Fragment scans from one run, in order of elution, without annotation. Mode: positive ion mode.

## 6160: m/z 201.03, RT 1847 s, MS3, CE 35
```text
173.0662 (rel. int. 100.0)
```

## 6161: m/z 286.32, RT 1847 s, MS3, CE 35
```text
87.1059 (rel. int. 9.9)
149.1148 (rel. int. 20.1)
155.1342 (rel. int. 17.5)
201.0788 (rel. int. 18.0)
229.7815 (rel. int. 56.6)
242.7097 (rel. int. 21.4)
243.8302 (rel. int. 97.0)
262.9334 (rel. int. 51.1)
268.8314 (rel. int. 12.1)
271.6722 (rel. int. 6.5)
277.4672 (rel. int. 100.0)
```

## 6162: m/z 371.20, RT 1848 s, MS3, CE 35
```text
131.9716 (rel. int. 5.2)
240.0910 (rel. int. 100.0)
325.1787 (rel. int. 5.7)
353.1624 (rel. int. 14.9)
354.0974 (rel. int. 11.3)
```

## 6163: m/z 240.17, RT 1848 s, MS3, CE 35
```text
129.1370 (rel. int. 46.3)
212.2032 (rel. int. 100.0)
223.1669 (rel. int. 58.3)
```

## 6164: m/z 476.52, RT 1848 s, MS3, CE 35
```text
144.1206 (rel. int. 13.4)
175.1269 (rel. int. 66.0)
196.1565 (rel. int. 14.2)
215.4815 (rel. int. 15.3)
226.6399 (rel. int. 19.2)
258.0672 (rel. int. 22.6)
259.2148 (rel. int. 37.5)
354.4479 (rel. int. 27.9)
375.3175 (rel. int. 17.0)
432.2180 (rel. int. 14.0)
441.2684 (rel. int. 73.1)
442.5924 (rel. int. 21.9)
458.3569 (rel. int. 94.1)
459.5893 (rel. int. 100.0)
```

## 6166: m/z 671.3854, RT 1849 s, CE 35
```text
200.2304 (rel. int. 11.1)
244.2764 (rel. int. 42.3)
255.0614 (rel. int. 23.3)
272.2510 (rel. int. 40.1)
300.1672 (rel. int. 59.7)
317.0670 (rel. int. 15.6)
354.3198 (rel. int. 32.4)
355.2177 (rel. int. 100.0)
411.3500 (rel. int. 26.2)
428.3723 (rel. int. 82.9)
520.6779 (rel. int. 15.5)
636.4501 (rel. int. 24.0)
652.9437 (rel. int. 18.5)
654.5095 (rel. int. 35.1)
```

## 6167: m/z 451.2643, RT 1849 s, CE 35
```text
157.1301 (rel. int. 6.6)
275.2779 (rel. int. 17.0)
292.3124 (rel. int. 10.1)
294.9087 (rel. int. 4.5)
303.2689 (rel. int. 9.6)
320.1812 (rel. int. 54.9)
321.2202 (rel. int. 10.8)
338.3173 (rel. int. 88.2)
392.1768 (rel. int. 10.7)
394.2847 (rel. int. 6.8)
405.7645 (rel. int. 5.7)
415.2497 (rel. int. 17.5)
433.3527 (rel. int. 14.6)
434.3646 (rel. int. 100.0)
```

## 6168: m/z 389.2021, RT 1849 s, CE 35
```text
240.0859 (rel. int. 23.7)
258.1054 (rel. int. 5.8)
260.1750 (rel. int. 14.2)
371.1202 (rel. int. 100.0)
```

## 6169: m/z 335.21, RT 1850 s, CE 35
```text
132.0164 (rel. int. 5.3)
286.0988 (rel. int. 8.8)
291.7616 (rel. int. 6.8)
308.7914 (rel. int. 4.6)
320.1399 (rel. int. 13.8)
323.9329 (rel. int. 100.0)
```

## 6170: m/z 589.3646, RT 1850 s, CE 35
```text
310.1714 (rel. int. 5.9)
372.1424 (rel. int. 7.6)
374.3034 (rel. int. 21.3)
458.3586 (rel. int. 17.2)
476.4241 (rel. int. 100.0)
477.5839 (rel. int. 6.1)
545.4807 (rel. int. 8.1)
571.4140 (rel. int. 16.2)
572.4174 (rel. int. 7.4)
579.6766 (rel. int. 4.8)
```

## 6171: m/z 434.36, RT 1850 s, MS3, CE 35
```text
260.2488 (rel. int. 5.5)
275.3267 (rel. int. 100.0)
276.4058 (rel. int. 6.5)
303.1370 (rel. int. 50.8)
320.3019 (rel. int. 4.8)
321.2949 (rel. int. 92.1)
399.3807 (rel. int. 10.9)
417.0961 (rel. int. 13.4)
```

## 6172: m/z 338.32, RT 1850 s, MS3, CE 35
```text
136.0714 (rel. int. 8.6)
158.0926 (rel. int. 14.9)
175.2258 (rel. int. 22.0)
206.0775 (rel. int. 13.7)
278.5009 (rel. int. 5.1)
279.1852 (rel. int. 9.2)
320.7408 (rel. int. 32.1)
321.3692 (rel. int. 100.0)
```

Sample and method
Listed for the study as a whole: food metagenome, blank sample
Instrument: LTQ-FT (Thermo Fisher Scientific)
Sample: organism: food metagenome; food: Cheese (Parmesan)
Study: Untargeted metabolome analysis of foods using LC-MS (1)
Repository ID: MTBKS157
